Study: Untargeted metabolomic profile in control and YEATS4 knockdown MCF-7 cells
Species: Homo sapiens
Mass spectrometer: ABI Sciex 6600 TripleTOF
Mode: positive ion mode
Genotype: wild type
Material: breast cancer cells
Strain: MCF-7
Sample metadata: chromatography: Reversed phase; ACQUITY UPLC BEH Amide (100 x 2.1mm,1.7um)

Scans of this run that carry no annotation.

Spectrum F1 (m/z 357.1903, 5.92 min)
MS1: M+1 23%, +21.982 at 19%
mz:70.068 int:530; mz:71.003 int:69; mz:75.997 int:69; mz:82.091 int:69; mz:86.098 int:138; mz:89.998 int:69; mz:110.076 int:207; mz:111.097 int:69; mz:112.913 int:69; mz:116.073 int:345; mz:127.088 int:138; mz:145.058 int:138; mz:155.086 int:1000; mz:185.095 int:207; mz:203.105 int:403; mz:214.127 int:138; mz:229.166 int:138; mz:242.128 int:276

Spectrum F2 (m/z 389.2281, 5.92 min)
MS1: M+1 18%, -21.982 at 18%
mz:46.067 int:105; mz:70.068 int:105; mz:71.084 int:52; mz:72.087 int:52; mz:111.048 int:105; mz:112.089 int:52; mz:115.085 int:105; mz:116.073 int:157; mz:128.051 int:105; mz:130.060 int:157; mz:141.068 int:105; mz:158.100 int:105; mz:173.103 int:105; mz:203.156 int:157; mz:215.121 int:105; mz:326.158 int:105; mz:371.217 int:105; mz:389.231 int:1000

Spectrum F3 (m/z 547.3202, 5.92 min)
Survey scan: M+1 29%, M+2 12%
mz:70.070 int:20; mz:112.140 int:20; mz:152.092 int:20; mz:155.077 int:20; mz:173.092 int:20; mz:191.050 int:20; mz:207.008 int:20; mz:213.022 int:20; mz:220.147 int:20; mz:232.066 int:20; mz:294.169 int:40; mz:311.204 int:40; mz:354.236 int:40; mz:365.212 int:40; mz:379.106 int:40; mz:389.237 int:40; mz:530.292 int:80; mz:547.316 int:1000

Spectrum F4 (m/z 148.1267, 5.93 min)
mz:40.028 int:11; mz:41.039 int:85; mz:42.042 int:80; mz:43.018 int:23; mz:44.023 int:11; mz:45.034 int:27; mz:46.994 int:21; mz:56.049 int:68; mz:57.053 int:149; mz:60.082 int:27; mz:74.007 int:114; mz:84.047 int:464; mz:85.050 int:1000; mz:86.035 int:16; mz:88.048 int:31; mz:89.050 int:36; mz:102.004 int:11; mz:131.054 int:20

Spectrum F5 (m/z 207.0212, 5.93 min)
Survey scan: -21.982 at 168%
mz:48.970 int:114; mz:56.049 int:227; mz:57.055 int:227; mz:70.035 int:114; mz:74.010 int:114; mz:84.047 int:846; mz:85.054 int:1000; mz:87.099 int:114; mz:94.071 int:114; mz:95.112 int:114; mz:102.042 int:114; mz:106.067 int:114; mz:118.027 int:114; mz:118.924 int:114; mz:120.084 int:114; mz:123.074 int:114; mz:125.060 int:114; mz:155.843 int:114

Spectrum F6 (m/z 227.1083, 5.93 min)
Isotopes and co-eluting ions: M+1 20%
mz:67.966 int:500; mz:70.062 int:500; mz:83.067 int:500; mz:84.032 int:500; mz:93.043 int:500; mz:96.961 int:500; mz:99.919 int:500; mz:108.058 int:500; mz:110.058 int:500; mz:120.840 int:500; mz:124.009 int:1000; mz:125.014 int:1000; mz:143.024 int:500; mz:143.849 int:1000; mz:168.152 int:500; mz:185.040 int:500; mz:204.886 int:500; mz:209.147 int:500

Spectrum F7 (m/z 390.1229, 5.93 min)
mz:40.977 int:333; mz:42.940 int:333; mz:56.898 int:333; mz:70.061 int:333; mz:84.051 int:667; mz:92.910 int:333; mz:94.046 int:333; mz:104.848 int:333; mz:129.939 int:333; mz:144.078 int:333; mz:158.043 int:1000; mz:162.026 int:333; mz:165.949 int:333; mz:173.098 int:333; mz:188.111 int:333; mz:222.032 int:667; mz:232.276 int:333; mz:261.082 int:667

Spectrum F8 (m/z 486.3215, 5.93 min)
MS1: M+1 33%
mz:63.895 int:83; mz:99.127 int:83; mz:120.072 int:83; mz:150.012 int:83; mz:157.119 int:166; mz:170.075 int:83; mz:177.040 int:83; mz:191.047 int:415; mz:200.791 int:83; mz:207.008 int:83; mz:222.076 int:83; mz:233.155 int:166; mz:234.789 int:83; mz:243.019 int:83; mz:330.217 int:166; mz:373.235 int:166; mz:469.293 int:166; mz:486.320 int:1000

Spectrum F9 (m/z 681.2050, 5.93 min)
mz:68.948 int:44; mz:116.839 int:44; mz:123.028 int:44; mz:129.826 int:44; mz:165.054 int:44; mz:183.133 int:44; mz:191.054 int:177; mz:227.071 int:44; mz:233.920 int:44; mz:345.101 int:133; mz:359.106 int:133; mz:381.082 int:89; mz:505.160 int:89; mz:513.141 int:1000; mz:527.170 int:221; mz:535.145 int:89; mz:549.146 int:89; mz:681.207 int:222

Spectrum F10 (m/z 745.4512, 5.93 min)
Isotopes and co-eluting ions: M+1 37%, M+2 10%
mz:359.093 int:8; mz:399.227 int:8; mz:513.157 int:8; mz:527.161 int:12; mz:549.130 int:8; mz:743.119 int:8; mz:745.454 int:1000

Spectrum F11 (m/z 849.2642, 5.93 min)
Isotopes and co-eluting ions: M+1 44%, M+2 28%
mz:165.029 int:38; mz:191.051 int:76; mz:198.801 int:38; mz:249.248 int:38; mz:309.363 int:38; mz:351.989 int:38; mz:359.104 int:76; mz:359.700 int:38; mz:361.667 int:38; mz:365.921 int:38; mz:513.151 int:316; mz:527.161 int:440; mz:681.196 int:189; mz:695.224 int:76; mz:703.188 int:152; mz:717.221 int:76; mz:745.450 int:1000; mz:849.273 int:312

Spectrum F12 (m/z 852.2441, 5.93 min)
mz:46.037 int:500; mz:98.880 int:500; mz:164.109 int:500; mz:191.045 int:500; mz:208.962 int:500; mz:227.771 int:500; mz:316.835 int:500; mz:329.120 int:500; mz:339.040 int:500; mz:381.727 int:500; mz:388.758 int:500; mz:456.407 int:1000; mz:527.170 int:1000; mz:586.120 int:1000; mz:689.193 int:1000; mz:706.150 int:1000; mz:711.182 int:1000; mz:849.277 int:1000

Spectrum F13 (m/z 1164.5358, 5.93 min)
mz:68.908 int:200; mz:155.145 int:200; mz:194.046 int:200; mz:207.014 int:200; mz:215.850 int:400; mz:233.950 int:200; mz:258.826 int:200; mz:270.776 int:400; mz:284.218 int:200; mz:307.968 int:200; mz:378.105 int:200; mz:383.458 int:200; mz:398.231 int:200; mz:402.745 int:200; mz:409.002 int:200; mz:417.736 int:200; mz:852.462 int:400; mz:1164.523 int:1000

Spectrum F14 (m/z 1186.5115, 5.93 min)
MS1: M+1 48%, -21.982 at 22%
mz:170.216 int:46; mz:207.030 int:46; mz:219.928 int:46; mz:222.270 int:46; mz:230.765 int:46; mz:234.180 int:46; mz:248.909 int:46; mz:287.156 int:46; mz:379.911 int:46; mz:382.845 int:46; mz:421.874 int:46; mz:431.731 int:46; mz:432.219 int:46; mz:498.002 int:46; mz:518.417 int:46; mz:1164.504 int:92; mz:1164.657 int:92; mz:1186.505 int:1000

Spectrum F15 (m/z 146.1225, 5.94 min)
mz:41.041 int:18; mz:43.020 int:695; mz:44.051 int:35; mz:45.036 int:588; mz:58.066 int:69; mz:59.073 int:16; mz:60.084 int:485; mz:69.037 int:12; mz:87.047 int:1000; mz:146.123 int:18

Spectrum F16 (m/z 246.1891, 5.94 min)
mz:43.020 int:51; mz:44.050 int:20; mz:45.034 int:100; mz:55.055 int:20; mz:58.065 int:51; mz:60.083 int:367; mz:69.033 int:20; mz:70.067 int:77; mz:72.082 int:95; mz:84.082 int:76; mz:87.047 int:1000; mz:100.078 int:20; mz:129.105 int:31; mz:130.087 int:56; mz:146.120 int:31; mz:147.116 int:20; mz:155.082 int:20; mz:193.940 int:20

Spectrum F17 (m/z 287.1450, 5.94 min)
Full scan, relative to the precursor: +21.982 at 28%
mz:70.067 int:1000; mz:72.073 int:47; mz:81.975 int:47; mz:84.084 int:47; mz:88.945 int:47; mz:115.061 int:47; mz:127.094 int:93; mz:130.087 int:93; mz:153.033 int:47; mz:155.086 int:186; mz:157.950 int:47; mz:167.050 int:47; mz:169.209 int:47; mz:177.030 int:47; mz:181.880 int:47; mz:182.994 int:47; mz:206.775 int:47; mz:212.995 int:47

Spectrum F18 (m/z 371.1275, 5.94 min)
mz:57.073 int:122; mz:70.067 int:365; mz:71.087 int:365; mz:72.083 int:122; mz:73.054 int:122; mz:87.889 int:122; mz:97.031 int:244; mz:101.059 int:122; mz:102.907 int:122; mz:103.057 int:122; mz:110.076 int:122; mz:111.050 int:244; mz:116.071 int:122; mz:119.043 int:122; mz:129.057 int:487; mz:136.062 int:1000; mz:239.157 int:244; mz:240.092 int:244

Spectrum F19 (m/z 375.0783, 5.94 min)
mz:42.990 int:23; mz:70.068 int:45; mz:86.096 int:23; mz:88.044 int:45; mz:97.035 int:23; mz:98.077 int:23; mz:107.970 int:23; mz:116.077 int:23; mz:129.101 int:23; mz:130.053 int:23; mz:132.047 int:23; mz:136.079 int:23; mz:141.957 int:23; mz:145.059 int:23; mz:191.043 int:91; mz:207.024 int:1000; mz:219.085 int:45; mz:262.155 int:68

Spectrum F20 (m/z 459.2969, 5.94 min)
mz:55.050 int:333; mz:86.104 int:333; mz:96.120 int:333; mz:104.115 int:333; mz:122.005 int:333; mz:130.090 int:333; mz:147.087 int:333; mz:174.012 int:333; mz:175.126 int:333; mz:189.161 int:333; mz:191.041 int:1000; mz:195.120 int:333; mz:207.024 int:667; mz:209.021 int:333; mz:213.059 int:333; mz:226.102 int:333; mz:247.122 int:333; mz:267.146 int:333

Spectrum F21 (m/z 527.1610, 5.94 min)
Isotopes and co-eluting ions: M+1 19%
mz:191.043 int:759; mz:213.034 int:25; mz:359.104 int:1000; mz:360.108 int:25; mz:381.087 int:152; mz:459.306 int:25; mz:527.158 int:185

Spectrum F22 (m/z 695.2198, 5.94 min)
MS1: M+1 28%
mz:73.000 int:11; mz:114.101 int:11; mz:181.032 int:11; mz:191.045 int:117; mz:212.026 int:11; mz:221.253 int:11; mz:235.930 int:11; mz:239.805 int:11; mz:307.236 int:11; mz:359.106 int:364; mz:381.098 int:55; mz:515.251 int:22; mz:527.161 int:1000; mz:528.165 int:22; mz:547.455 int:22; mz:549.140 int:123; mz:597.076 int:22; mz:695.228 int:287

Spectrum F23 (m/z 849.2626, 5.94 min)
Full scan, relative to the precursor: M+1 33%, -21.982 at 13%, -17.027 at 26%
mz:99.045 int:71; mz:177.794 int:71; mz:181.172 int:71; mz:191.051 int:143; mz:220.086 int:71; mz:291.255 int:71; mz:299.105 int:71; mz:359.106 int:143; mz:493.534 int:143; mz:513.154 int:214; mz:527.167 int:1000; mz:535.135 int:143; mz:549.146 int:143; mz:681.218 int:285; mz:695.216 int:356; mz:695.391 int:143; mz:703.206 int:285; mz:849.265 int:966

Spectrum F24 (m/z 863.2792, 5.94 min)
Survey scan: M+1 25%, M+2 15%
mz:164.967 int:27; mz:191.045 int:80; mz:192.046 int:27; mz:207.026 int:53; mz:248.005 int:27; mz:262.194 int:27; mz:273.154 int:27; mz:359.088 int:80; mz:381.071 int:27; mz:432.122 int:27; mz:491.267 int:27; mz:527.167 int:804; mz:528.756 int:27; mz:549.120 int:53; mz:695.213 int:234; mz:717.198 int:335; mz:849.302 int:53; mz:863.284 int:1000

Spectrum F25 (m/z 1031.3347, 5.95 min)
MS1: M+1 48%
mz:101.110 int:37; mz:136.972 int:37; mz:152.980 int:37; mz:167.879 int:37; mz:191.037 int:37; mz:201.900 int:37; mz:306.970 int:37; mz:309.210 int:37; mz:327.218 int:37; mz:375.073 int:37; mz:454.841 int:75; mz:527.154 int:186; mz:695.239 int:239; mz:717.228 int:75; mz:863.263 int:287; mz:863.462 int:75; mz:885.237 int:149; mz:1031.333 int:1000

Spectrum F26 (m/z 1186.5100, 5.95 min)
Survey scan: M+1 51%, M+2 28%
mz:206.085 int:122; mz:207.022 int:122; mz:212.950 int:122; mz:224.019 int:122; mz:224.853 int:122; mz:270.843 int:122; mz:273.842 int:122; mz:284.137 int:122; mz:297.347 int:122; mz:311.954 int:122; mz:312.870 int:122; mz:313.771 int:122; mz:395.157 int:122; mz:412.468 int:122; mz:537.221 int:122; mz:695.216 int:366; mz:1031.351 int:610; mz:1186.505 int:1000

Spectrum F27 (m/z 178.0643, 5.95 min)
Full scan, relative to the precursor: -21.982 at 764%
mz:41.915 int:500; mz:54.891 int:500; mz:60.086 int:500; mz:74.062 int:500; mz:76.023 int:500; mz:78.039 int:500; mz:89.010 int:500; mz:97.030 int:500; mz:102.095 int:500; mz:113.023 int:500; mz:118.069 int:500; mz:128.134 int:500; mz:135.107 int:500; mz:136.003 int:500; mz:149.016 int:500; mz:160.077 int:500; mz:161.085 int:500; mz:173.214 int:1000

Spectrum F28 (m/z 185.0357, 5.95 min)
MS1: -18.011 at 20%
mz:43.047 int:200; mz:46.944 int:200; mz:55.982 int:400; mz:56.965 int:600; mz:58.975 int:200; mz:59.076 int:400; mz:67.985 int:400; mz:71.952 int:400; mz:84.083 int:400; mz:87.103 int:600; mz:95.051 int:400; mz:96.017 int:600; mz:98.986 int:400; mz:102.012 int:400; mz:102.974 int:600; mz:124.012 int:1000; mz:125.005 int:800; mz:126.008 int:400

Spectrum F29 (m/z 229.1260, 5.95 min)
mz:60.083 int:48; mz:68.055 int:48; mz:70.067 int:1000; mz:82.015 int:24; mz:83.046 int:24; mz:83.987 int:24; mz:86.063 int:24; mz:110.019 int:24; mz:114.087 int:24; mz:117.039 int:24; mz:123.041 int:24; mz:124.077 int:24; mz:126.013 int:24; mz:128.026 int:24; mz:130.033 int:24; mz:132.071 int:48; mz:142.090 int:169; mz:166.042 int:48

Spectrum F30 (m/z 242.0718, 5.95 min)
mz:47.988 int:200; mz:50.981 int:200; mz:58.067 int:1000; mz:59.069 int:600; mz:70.070 int:400; mz:71.055 int:200; mz:84.086 int:400; mz:85.088 int:200; mz:97.025 int:200; mz:98.979 int:600; mz:99.983 int:600; mz:106.112 int:200; mz:115.059 int:200; mz:128.112 int:400; mz:129.116 int:600; mz:169.112 int:400; mz:197.106 int:1000; mz:229.166 int:400

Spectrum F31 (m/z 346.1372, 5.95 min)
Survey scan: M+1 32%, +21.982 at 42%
mz:44.038 int:154; mz:47.074 int:154; mz:56.050 int:1000; mz:60.045 int:309; mz:70.064 int:309; mz:76.050 int:154; mz:85.038 int:154; mz:98.988 int:463; mz:113.039 int:154; mz:115.091 int:154; mz:117.073 int:154; mz:127.070 int:154; mz:139.071 int:154; mz:168.089 int:309; mz:197.065 int:618; mz:200.047 int:309; mz:214.088 int:463; mz:242.170 int:309

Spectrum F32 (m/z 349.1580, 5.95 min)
mz:76.023 int:78; mz:84.047 int:440; mz:116.024 int:78; mz:126.060 int:116; mz:130.053 int:457; mz:142.036 int:882; mz:144.009 int:78; mz:147.085 int:337; mz:154.057 int:78; mz:162.022 int:155; mz:170.031 int:335; mz:171.081 int:1000; mz:179.050 int:78; mz:191.049 int:116; mz:227.059 int:78; mz:229.073 int:116; mz:245.061 int:374; mz:252.105 int:215

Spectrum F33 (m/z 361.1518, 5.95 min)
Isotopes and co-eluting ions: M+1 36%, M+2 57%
mz:70.069 int:500; mz:76.046 int:250; mz:84.083 int:250; mz:85.082 int:250; mz:86.099 int:500; mz:94.116 int:250; mz:142.035 int:500; mz:171.086 int:500; mz:191.043 int:500; mz:193.053 int:500; mz:207.016 int:500; mz:242.133 int:500; mz:269.139 int:500; mz:270.129 int:500; mz:300.136 int:500; mz:315.147 int:1000; mz:344.131 int:750; mz:349.152 int:500

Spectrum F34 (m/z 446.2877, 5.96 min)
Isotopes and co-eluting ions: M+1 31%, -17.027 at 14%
mz:70.063 int:63; mz:74.066 int:63; mz:89.070 int:63; mz:113.069 int:63; mz:115.088 int:125; mz:120.061 int:63; mz:121.109 int:63; mz:171.114 int:63; mz:173.137 int:63; mz:184.135 int:63; mz:185.101 int:63; mz:191.059 int:63; mz:211.131 int:250; mz:228.149 int:125; mz:235.076 int:125; mz:333.197 int:405; mz:402.153 int:125; mz:446.292 int:1000

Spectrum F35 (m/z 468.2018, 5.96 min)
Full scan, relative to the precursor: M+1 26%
mz:133.990 int:250; mz:147.080 int:250; mz:180.173 int:250; mz:235.091 int:500; mz:292.014 int:250; mz:292.120 int:500; mz:298.714 int:250; mz:300.992 int:250; mz:325.292 int:500; mz:333.212 int:250; mz:349.142 int:250; mz:362.955 int:250; mz:365.178 int:250; mz:376.416 int:250; mz:385.112 int:250; mz:393.174 int:250; mz:408.721 int:250; mz:446.304 int:1000

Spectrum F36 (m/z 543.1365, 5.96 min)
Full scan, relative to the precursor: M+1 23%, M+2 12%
mz:53.021 int:26; mz:86.098 int:26; mz:147.077 int:102; mz:191.049 int:102; mz:199.785 int:26; mz:207.022 int:1000; mz:220.994 int:26; mz:246.180 int:26; mz:264.717 int:26; mz:359.104 int:364; mz:363.196 int:26; mz:375.081 int:453; mz:381.085 int:26; mz:397.071 int:77; mz:397.216 int:26; mz:411.174 int:26; mz:426.291 int:26; mz:543.137 int:154

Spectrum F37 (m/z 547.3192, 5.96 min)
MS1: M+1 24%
mz:49.902 int:12; mz:70.064 int:12; mz:191.053 int:49; mz:207.018 int:49; mz:237.138 int:25; mz:294.165 int:62; mz:311.205 int:37; mz:337.216 int:25; mz:354.239 int:37; mz:359.112 int:25; mz:365.196 int:25; mz:375.084 int:25; mz:379.093 int:25; mz:382.227 int:25; mz:400.256 int:49; mz:505.303 int:25; mz:530.299 int:37; mz:547.321 int:1000

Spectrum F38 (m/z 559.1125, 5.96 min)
mz:147.082 int:94; mz:191.051 int:94; mz:207.020 int:374; mz:222.996 int:374; mz:248.001 int:94; mz:311.203 int:94; mz:333.872 int:94; mz:344.778 int:80; mz:347.191 int:94; mz:359.101 int:94; mz:365.162 int:94; mz:375.073 int:187; mz:391.048 int:94; mz:396.371 int:94; mz:413.011 int:94; mz:524.364 int:94; mz:534.755 int:94; mz:547.321 int:1000

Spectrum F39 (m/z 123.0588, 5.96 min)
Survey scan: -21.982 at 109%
mz:40.020 int:31; mz:41.029 int:157; mz:41.916 int:31; mz:42.037 int:1000; mz:47.049 int:27; mz:51.021 int:31; mz:52.079 int:27; mz:53.042 int:157; mz:53.943 int:27; mz:60.072 int:31; mz:78.036 int:320; mz:80.053 int:876; mz:82.057 int:31; mz:96.050 int:31; mz:102.085 int:31; mz:106.041 int:31; mz:107.061 int:63; mz:123.061 int:157

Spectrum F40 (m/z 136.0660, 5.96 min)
mz:40.022 int:20; mz:41.027 int:20; mz:42.031 int:20; mz:43.051 int:20; mz:53.999 int:23; mz:55.029 int:23; mz:65.014 int:46; mz:67.032 int:68; mz:77.018 int:46; mz:80.050 int:23; mz:82.040 int:46; mz:91.057 int:46; mz:92.025 int:114; mz:94.041 int:91; mz:107.048 int:23; mz:109.051 int:91; mz:119.038 int:1000; mz:136.064 int:280

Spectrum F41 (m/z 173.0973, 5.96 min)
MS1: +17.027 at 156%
mz:41.039 int:11; mz:56.050 int:188; mz:70.068 int:49; mz:84.047 int:1000; mz:85.036 int:11; mz:130.058 int:14

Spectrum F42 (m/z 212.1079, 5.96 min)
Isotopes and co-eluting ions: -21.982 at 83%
mz:45.034 int:1000; mz:66.973 int:500; mz:70.029 int:1000; mz:81.961 int:500; mz:83.989 int:500; mz:88.000 int:500; mz:95.065 int:500; mz:98.075 int:500; mz:109.072 int:500; mz:124.092 int:500; mz:129.858 int:428; mz:131.972 int:428; mz:135.046 int:428; mz:136.044 int:428; mz:144.947 int:500; mz:166.072 int:500; mz:167.086 int:1000; mz:184.082 int:500

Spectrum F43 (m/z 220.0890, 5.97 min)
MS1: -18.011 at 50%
mz:41.045 int:67; mz:56.053 int:157; mz:74.098 int:78; mz:84.045 int:1000; mz:85.032 int:235; mz:89.049 int:78; mz:95.032 int:67; mz:102.058 int:235; mz:110.066 int:157; mz:130.057 int:407; mz:144.187 int:67; mz:144.917 int:67; mz:145.079 int:78; mz:146.107 int:67; mz:147.087 int:78; mz:154.031 int:67; mz:161.110 int:78; mz:177.148 int:157

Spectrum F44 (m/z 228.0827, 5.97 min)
mz:42.013 int:428; mz:81.072 int:500; mz:84.047 int:1000; mz:86.098 int:1000; mz:95.039 int:500; mz:97.056 int:500; mz:126.005 int:500; mz:130.052 int:500; mz:137.077 int:428; mz:137.992 int:428; mz:138.822 int:428; mz:141.021 int:428; mz:147.932 int:428; mz:149.045 int:428; mz:153.109 int:428; mz:154.008 int:428; mz:154.809 int:428; mz:164.156 int:500

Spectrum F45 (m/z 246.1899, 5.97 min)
mz:43.017 int:120; mz:55.057 int:60; mz:62.985 int:60; mz:67.059 int:120; mz:70.066 int:301; mz:71.049 int:60; mz:72.083 int:510; mz:84.084 int:1000; mz:95.047 int:60; mz:97.013 int:60; mz:98.099 int:60; mz:99.042 int:60; mz:101.066 int:60; mz:112.013 int:60; mz:124.006 int:60; mz:129.111 int:120; mz:130.090 int:437; mz:147.114 int:181

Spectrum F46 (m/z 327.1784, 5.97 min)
mz:52.955 int:109; mz:70.064 int:1000; mz:72.081 int:218; mz:84.088 int:109; mz:98.060 int:109; mz:98.989 int:663; mz:116.073 int:816; mz:121.038 int:109; mz:123.049 int:109; mz:125.019 int:109; mz:127.091 int:544; mz:147.114 int:218; mz:154.051 int:218; mz:155.088 int:435; mz:162.970 int:109; mz:164.104 int:109; mz:173.102 int:326; mz:212.112 int:326

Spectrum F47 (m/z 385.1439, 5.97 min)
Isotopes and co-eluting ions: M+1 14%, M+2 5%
mz:88.024 int:241; mz:97.031 int:25; mz:99.046 int:11; mz:116.074 int:11; mz:134.031 int:989; mz:136.066 int:1000; mz:250.081 int:35

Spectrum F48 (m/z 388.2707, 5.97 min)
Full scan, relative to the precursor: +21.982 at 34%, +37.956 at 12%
mz:70.069 int:109; mz:71.086 int:109; mz:84.082 int:273; mz:88.023 int:109; mz:101.066 int:109; mz:116.074 int:164; mz:129.060 int:578; mz:131.157 int:109; mz:134.031 int:1000; mz:135.030 int:55; mz:136.062 int:738; mz:137.026 int:55; mz:139.920 int:55; mz:157.100 int:109; mz:214.199 int:109; mz:224.177 int:109; mz:234.094 int:109; mz:250.079 int:109

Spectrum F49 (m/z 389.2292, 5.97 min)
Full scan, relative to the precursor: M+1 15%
mz:74.063 int:133; mz:84.048 int:67; mz:100.055 int:67; mz:112.086 int:100; mz:115.092 int:67; mz:116.070 int:100; mz:129.111 int:67; mz:144.080 int:67; mz:155.088 int:100; mz:157.110 int:67; mz:158.098 int:351; mz:175.125 int:187; mz:185.094 int:67; mz:200.027 int:67; mz:203.156 int:67; mz:212.119 int:67; mz:259.154 int:279; mz:389.224 int:1000

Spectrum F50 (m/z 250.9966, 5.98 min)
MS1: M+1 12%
mz:43.053 int:66; mz:46.050 int:66; mz:59.049 int:66; mz:70.073 int:131; mz:72.081 int:131; mz:76.944 int:66; mz:84.090 int:131; mz:98.888 int:66; mz:100.080 int:131; mz:102.051 int:66; mz:112.864 int:66; mz:127.092 int:66; mz:135.012 int:66; mz:188.127 int:131; mz:193.051 int:131; mz:196.976 int:361; mz:203.801 int:131; mz:223.979 int:1000

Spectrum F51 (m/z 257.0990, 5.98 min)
mz:42.037 int:18; mz:44.051 int:36; mz:57.033 int:18; mz:62.062 int:18; mz:85.078 int:1000; mz:86.065 int:18; mz:98.986 int:27; mz:103.088 int:224; mz:110.075 int:18; mz:123.060 int:18; mz:124.017 int:18; mz:125.003 int:422; mz:166.030 int:18; mz:181.032 int:18; mz:183.072 int:18

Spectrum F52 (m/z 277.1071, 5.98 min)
mz:62.984 int:58; mz:74.062 int:29; mz:76.019 int:29; mz:84.043 int:29; mz:85.081 int:144; mz:85.863 int:29; mz:98.068 int:29; mz:99.057 int:1000; mz:110.063 int:29; mz:111.057 int:29; mz:113.994 int:29; mz:116.073 int:58; mz:125.007 int:58; mz:130.055 int:29; mz:136.044 int:58; mz:157.045 int:144; mz:168.220 int:58; mz:263.974 int:58

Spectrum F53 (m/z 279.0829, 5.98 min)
mz:41.042 int:12; mz:42.966 int:12; mz:57.073 int:107; mz:76.029 int:12; mz:84.082 int:24; mz:85.077 int:72; mz:99.055 int:18; mz:112.028 int:12; mz:121.035 int:12; mz:125.071 int:18; mz:149.027 int:1000; mz:165.983 int:12; mz:195.008 int:24; mz:201.056 int:85; mz:208.073 int:12

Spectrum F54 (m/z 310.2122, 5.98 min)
mz:57.072 int:181; mz:60.045 int:181; mz:68.057 int:181; mz:70.067 int:361; mz:84.041 int:181; mz:98.064 int:181; mz:101.062 int:271; mz:106.064 int:181; mz:107.051 int:181; mz:121.033 int:1000; mz:122.070 int:181; mz:130.056 int:271; mz:149.026 int:798; mz:150.059 int:452; mz:167.042 int:361; mz:197.055 int:271; mz:213.129 int:452; mz:310.216 int:271

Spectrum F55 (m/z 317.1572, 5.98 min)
mz:56.047 int:82; mz:60.047 int:163; mz:70.067 int:1000; mz:84.046 int:82; mz:95.084 int:82; mz:116.076 int:82; mz:119.095 int:82; mz:127.088 int:163; mz:129.106 int:245; mz:141.036 int:82; mz:143.033 int:82; mz:147.088 int:408; mz:151.048 int:163; mz:152.036 int:82; mz:155.089 int:326; mz:163.079 int:82; mz:167.023 int:82; mz:214.112 int:163

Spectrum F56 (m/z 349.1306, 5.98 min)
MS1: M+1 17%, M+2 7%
mz:70.064 int:73; mz:76.024 int:167; mz:84.044 int:382; mz:126.054 int:97; mz:130.053 int:712; mz:142.035 int:1000; mz:144.016 int:97; mz:147.085 int:136; mz:153.069 int:97; mz:154.055 int:73; mz:162.029 int:73; mz:170.036 int:252; mz:171.079 int:672; mz:179.056 int:73; mz:199.062 int:73; mz:227.052 int:73; mz:229.075 int:73; mz:245.068 int:255

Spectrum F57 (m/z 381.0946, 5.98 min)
mz:70.068 int:333; mz:84.047 int:333; mz:97.981 int:333; mz:102.856 int:333; mz:128.137 int:333; mz:130.058 int:667; mz:142.036 int:667; mz:166.000 int:333; mz:168.012 int:333; mz:168.999 int:667; mz:170.022 int:333; mz:171.077 int:667; mz:182.030 int:1000; mz:196.009 int:1000; mz:199.062 int:667; mz:232.990 int:667; mz:291.092 int:1000; mz:337.110 int:667

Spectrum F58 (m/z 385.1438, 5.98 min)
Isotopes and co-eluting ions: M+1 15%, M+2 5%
mz:88.023 int:168; mz:97.030 int:26; mz:99.050 int:11; mz:112.091 int:11; mz:116.076 int:14; mz:134.031 int:999; mz:136.064 int:1000; mz:175.123 int:11; mz:204.074 int:11; mz:232.071 int:11; mz:250.076 int:32; mz:270.168 int:11

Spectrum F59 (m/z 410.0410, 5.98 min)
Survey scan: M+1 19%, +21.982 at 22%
mz:40.030 int:82; mz:46.021 int:82; mz:50.046 int:82; mz:60.045 int:82; mz:88.027 int:247; mz:97.029 int:82; mz:98.060 int:82; mz:126.060 int:329; mz:134.032 int:1000; mz:136.066 int:765; mz:144.068 int:165; mz:186.083 int:165; mz:191.047 int:165; mz:204.088 int:165; mz:207.113 int:165; mz:250.078 int:165; mz:312.066 int:165; mz:330.079 int:247

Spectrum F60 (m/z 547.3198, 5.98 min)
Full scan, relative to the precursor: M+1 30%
mz:70.066 int:20; mz:127.089 int:10; mz:138.055 int:10; mz:155.089 int:20; mz:180.796 int:10; mz:191.051 int:20; mz:237.144 int:10; mz:266.171 int:10; mz:294.167 int:31; mz:311.197 int:31; mz:354.244 int:20; mz:365.220 int:20; mz:382.240 int:31; mz:393.232 int:20; mz:400.241 int:41; mz:512.279 int:31; mz:530.289 int:20; mz:547.324 int:1000

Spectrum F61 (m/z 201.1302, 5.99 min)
mz:55.984 int:250; mz:58.066 int:1000; mz:70.066 int:500; mz:73.089 int:250; mz:94.917 int:250; mz:98.001 int:250; mz:98.982 int:250; mz:99.983 int:500; mz:107.870 int:250; mz:112.138 int:250; mz:128.943 int:250; mz:129.066 int:214; mz:130.896 int:214; mz:131.128 int:214; mz:156.081 int:250; mz:162.886 int:250; mz:163.034 int:250; mz:196.848 int:250

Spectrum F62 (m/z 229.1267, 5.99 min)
mz:56.032 int:29; mz:58.066 int:29; mz:60.084 int:29; mz:68.049 int:88; mz:70.067 int:1000; mz:85.015 int:29; mz:86.064 int:29; mz:90.867 int:29; mz:96.077 int:29; mz:99.980 int:29; mz:124.087 int:29; mz:132.069 int:88; mz:141.053 int:59; mz:142.090 int:88; mz:146.914 int:29; mz:166.043 int:59; mz:169.835 int:29; mz:171.169 int:29

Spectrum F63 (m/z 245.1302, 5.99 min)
mz:56.928 int:98; mz:70.066 int:752; mz:80.053 int:196; mz:81.071 int:196; mz:84.047 int:491; mz:86.064 int:196; mz:96.015 int:196; mz:97.994 int:196; mz:99.060 int:196; mz:100.042 int:294; mz:102.971 int:196; mz:108.045 int:196; mz:116.076 int:491; mz:124.009 int:1000; mz:125.021 int:196; mz:130.050 int:196; mz:142.040 int:196; mz:227.107 int:196

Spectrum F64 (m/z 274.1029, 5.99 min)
mz:60.055 int:163; mz:70.068 int:1000; mz:95.063 int:109; mz:100.042 int:109; mz:112.089 int:218; mz:113.073 int:54; mz:113.985 int:218; mz:114.116 int:54; mz:115.088 int:109; mz:116.071 int:272; mz:120.081 int:54; mz:121.038 int:54; mz:130.103 int:109; mz:158.096 int:290; mz:167.990 int:109; mz:175.123 int:272; mz:181.051 int:109; mz:257.175 int:163

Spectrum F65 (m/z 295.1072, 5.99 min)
mz:44.049 int:200; mz:45.951 int:200; mz:56.050 int:1000; mz:57.058 int:200; mz:60.045 int:200; mz:70.068 int:400; mz:79.101 int:200; mz:84.043 int:200; mz:88.024 int:600; mz:98.063 int:200; mz:102.058 int:200; mz:113.936 int:200; mz:114.044 int:200; mz:116.070 int:200; mz:134.036 int:600; mz:158.095 int:400; mz:160.043 int:600; mz:163.805 int:400

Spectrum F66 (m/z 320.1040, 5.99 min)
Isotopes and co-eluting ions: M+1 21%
mz:56.051 int:400; mz:68.053 int:200; mz:76.022 int:400; mz:84.048 int:400; mz:86.979 int:200; mz:88.027 int:200; mz:93.070 int:200; mz:100.023 int:200; mz:102.046 int:200; mz:114.059 int:1000; mz:116.003 int:200; mz:135.125 int:200; mz:142.051 int:200; mz:143.999 int:200; mz:153.053 int:400; mz:156.071 int:200; mz:168.992 int:200; mz:170.075 int:200

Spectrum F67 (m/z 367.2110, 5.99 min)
mz:70.066 int:604; mz:122.075 int:302; mz:154.979 int:453; mz:155.087 int:302; mz:168.008 int:755; mz:176.151 int:302; mz:178.990 int:302; mz:181.992 int:1000; mz:182.983 int:302; mz:196.022 int:302; mz:204.136 int:302; mz:213.133 int:604; mz:235.050 int:302; mz:244.171 int:604; mz:250.067 int:453; mz:262.069 int:302; mz:277.084 int:453; mz:305.069 int:302

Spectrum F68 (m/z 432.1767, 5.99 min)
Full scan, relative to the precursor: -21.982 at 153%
mz:44.912 int:500; mz:50.056 int:500; mz:71.094 int:500; mz:97.915 int:500; mz:99.055 int:500; mz:111.140 int:500; mz:115.094 int:500; mz:124.975 int:500; mz:133.071 int:500; mz:145.079 int:500; mz:155.056 int:500; mz:165.830 int:500; mz:175.128 int:500; mz:181.986 int:1000; mz:191.053 int:500; mz:192.064 int:500; mz:213.139 int:500; mz:229.087 int:1000

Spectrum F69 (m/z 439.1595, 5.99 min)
mz:70.063 int:33; mz:79.009 int:33; mz:82.117 int:33; mz:83.063 int:33; mz:99.852 int:33; mz:129.071 int:33; mz:133.155 int:33; mz:138.080 int:33; mz:140.910 int:33; mz:159.961 int:33; mz:205.109 int:33; mz:213.129 int:33; mz:230.125 int:33; mz:242.728 int:66; mz:251.053 int:33; mz:260.182 int:33; mz:270.222 int:33; mz:439.157 int:1000

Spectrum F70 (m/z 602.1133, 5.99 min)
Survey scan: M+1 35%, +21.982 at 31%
mz:95.926 int:96; mz:97.034 int:96; mz:131.134 int:96; mz:136.067 int:703; mz:169.109 int:96; mz:195.120 int:192; mz:196.980 int:96; mz:200.047 int:96; mz:212.800 int:96; mz:228.958 int:96; mz:232.090 int:96; mz:255.048 int:96; mz:270.247 int:96; mz:407.247 int:288; mz:428.054 int:1000; mz:439.159 int:385; mz:524.077 int:288; mz:542.079 int:192

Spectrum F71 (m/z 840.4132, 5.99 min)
mz:110.892 int:250; mz:136.057 int:250; mz:188.875 int:250; mz:211.019 int:250; mz:232.086 int:250; mz:249.308 int:250; mz:295.228 int:250; mz:312.143 int:250; mz:313.209 int:250; mz:343.341 int:250; mz:391.434 int:250; mz:397.166 int:250; mz:403.978 int:250; mz:413.122 int:250; mz:423.354 int:250; mz:527.161 int:500; mz:602.324 int:500; mz:840.417 int:1000

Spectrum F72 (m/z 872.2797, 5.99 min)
mz:69.066 int:201; mz:178.823 int:201; mz:188.798 int:201; mz:191.049 int:201; mz:242.102 int:201; mz:243.000 int:201; mz:267.769 int:201; mz:276.334 int:201; mz:342.914 int:201; mz:360.789 int:201; mz:377.030 int:201; mz:527.154 int:402; mz:536.173 int:402; mz:647.639 int:402; mz:704.224 int:603; mz:726.195 int:402; mz:840.421 int:402; mz:872.272 int:1000

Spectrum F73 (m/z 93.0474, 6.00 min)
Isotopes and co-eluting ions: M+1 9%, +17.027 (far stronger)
mz:40.018 int:428; mz:42.027 int:428; mz:45.066 int:428; mz:49.062 int:428; mz:52.063 int:428; mz:53.067 int:428; mz:54.927 int:428; mz:61.896 int:428; mz:63.066 int:428; mz:66.034 int:1000; mz:67.056 int:428; mz:71.084 int:428; mz:73.890 int:428; mz:75.014 int:428; mz:77.053 int:428; mz:78.050 int:428; mz:82.911 int:500; mz:93.047 int:1000

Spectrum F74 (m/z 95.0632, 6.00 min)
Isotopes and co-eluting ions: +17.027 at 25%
mz:40.914 int:171; mz:41.037 int:400; mz:45.030 int:171; mz:45.916 int:171; mz:46.038 int:171; mz:46.967 int:171; mz:48.919 int:171; mz:51.932 int:171; mz:54.036 int:600; mz:54.971 int:171; mz:55.918 int:171; mz:56.033 int:171; mz:57.079 int:171; mz:58.920 int:171; mz:62.063 int:200; mz:67.041 int:200; mz:68.051 int:1000; mz:77.109 int:200
